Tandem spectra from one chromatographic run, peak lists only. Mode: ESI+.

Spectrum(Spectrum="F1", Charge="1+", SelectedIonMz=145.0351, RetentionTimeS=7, msms=[(84.9598, 999), (122.0192, 657), (102.9702, 215), (121.9661, 134), (120.9808, 78), (97.0076, 49), (56.9653, 34)])

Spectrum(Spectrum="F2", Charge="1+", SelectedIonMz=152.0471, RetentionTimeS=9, msms=[(152.0472, 999), (59.0734, 317), (111.9682, 204), (58.0656, 184), (128.0190, 176), (129.9788, 89), (70.9421, 82), (100.0243, 72), (84.9596, 49), (105.0033, 48), (129.0199, 44), (88.9522, 44), (130.0167, 25), (101.0250, 23), (118.0348, 19), (113.9639, 17), (89.0597, 15), (86.9928, 15), (146.0298, 15), (107.0489, 14), (110.0086, 13), (56.9652, 12), (107.9602, 12), (88.0044, 12), (68.9429, 12), (92.9498, 12), (93.0697, 12), (91.1250, 10)])

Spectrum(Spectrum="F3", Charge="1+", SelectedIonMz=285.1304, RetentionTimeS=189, msms=[(285.1308, 999), (84.0809, 46), (81.0701, 46), (184.1120, 45), (154.0861, 41), (267.2173, 34), (70.0654, 32), (147.0802, 32), (55.0547, 29), (67.0547, 28), (244.1681, 27), (95.0852, 26), (250.1450, 24), (61.0111, 24), (261.2956, 24), (110.0716, 23), (199.0743, 22), (239.1760, 22), (156.0775, 21), (50.9096, 16)])

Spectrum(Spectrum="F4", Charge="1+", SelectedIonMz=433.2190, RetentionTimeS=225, msms=[(433.2177, 999), (84.0807, 113), (70.0653, 100), (109.1010, 100), (86.0966, 85), (124.0393, 60), (123.0555, 59), (116.0711, 59), (90.9667, 51), (81.0704, 49), (372.1696, 48), (328.1382, 48), (187.1121, 47)])

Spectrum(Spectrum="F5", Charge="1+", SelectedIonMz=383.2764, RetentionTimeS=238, msms=[(383.2778, 999), (70.0654, 41), (59.0496, 35), (84.0807, 29), (115.0751, 27), (72.0809, 23), (74.0716, 22), (190.2435, 21), (114.0655, 20), (108.0570, 19), (58.9478, 17), (71.0496, 16), (84.0556, 14)])

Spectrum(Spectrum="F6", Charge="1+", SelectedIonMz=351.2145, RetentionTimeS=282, msms=[(351.2141, 999), (277.2639, 60), (162.0501, 58), (199.1489, 53), (121.1011, 47), (201.0623, 46), (196.9387, 45), (304.2762, 44), (107.0852, 42), (103.8617, 41), (221.7488, 38), (181.0465, 36)])

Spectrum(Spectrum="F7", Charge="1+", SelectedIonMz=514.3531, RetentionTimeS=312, msms=[(514.3536, 999), (121.1012, 35), (173.1323, 31), (266.7434, 30), (107.0856, 29), (88.0194, 24), (83.9344, 24)])

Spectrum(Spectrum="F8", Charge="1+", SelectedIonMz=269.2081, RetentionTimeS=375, msms=[(269.2081, 999), (95.0855, 130), (109.1012, 112), (80.9479, 104), (140.0684, 81), (107.0850, 62), (135.1158, 61), (81.0700, 59), (186.1114, 58), (205.1939, 56), (101.0592, 49), (118.0862, 48), (63.0832, 46)])

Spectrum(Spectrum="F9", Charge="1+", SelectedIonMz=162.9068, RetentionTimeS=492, msms=[(105.0334, 999), (116.0705, 272), (113.9635, 202), (90.9772, 189)])

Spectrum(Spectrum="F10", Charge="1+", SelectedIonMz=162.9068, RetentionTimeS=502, msms=[(105.0335, 999), (116.0706, 798), (95.0668, 201), (55.0521, 157)])

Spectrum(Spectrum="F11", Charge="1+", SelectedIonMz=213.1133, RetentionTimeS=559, msms=[(213.1134, 999), (145.0425, 46), (129.0477, 37), (88.0758, 34), (149.9406, 29), (89.0596, 28), (130.0861, 27), (207.2212, 25)])

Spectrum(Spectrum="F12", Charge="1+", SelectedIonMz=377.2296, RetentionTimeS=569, msms=[(57.0703, 999), (156.1388, 674), (153.5521, 82), (102.2596, 76), (208.6947, 75), (155.6226, 74), (63.2850, 71), (103.3253, 66), (98.7378, 66), (66.4405, 60), (51.5649, 59), (59.1911, 54)])

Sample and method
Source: Mus musculus
Mass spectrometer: Q Exactive
Study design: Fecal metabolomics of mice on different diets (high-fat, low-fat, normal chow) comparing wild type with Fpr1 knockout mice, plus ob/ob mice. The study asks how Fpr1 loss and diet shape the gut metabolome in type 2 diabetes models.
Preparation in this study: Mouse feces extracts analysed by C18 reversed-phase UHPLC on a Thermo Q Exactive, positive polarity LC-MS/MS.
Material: feces
Medium: normal chow diet
Genotype: wild type
Data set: SEED - Fpr1
Keywords: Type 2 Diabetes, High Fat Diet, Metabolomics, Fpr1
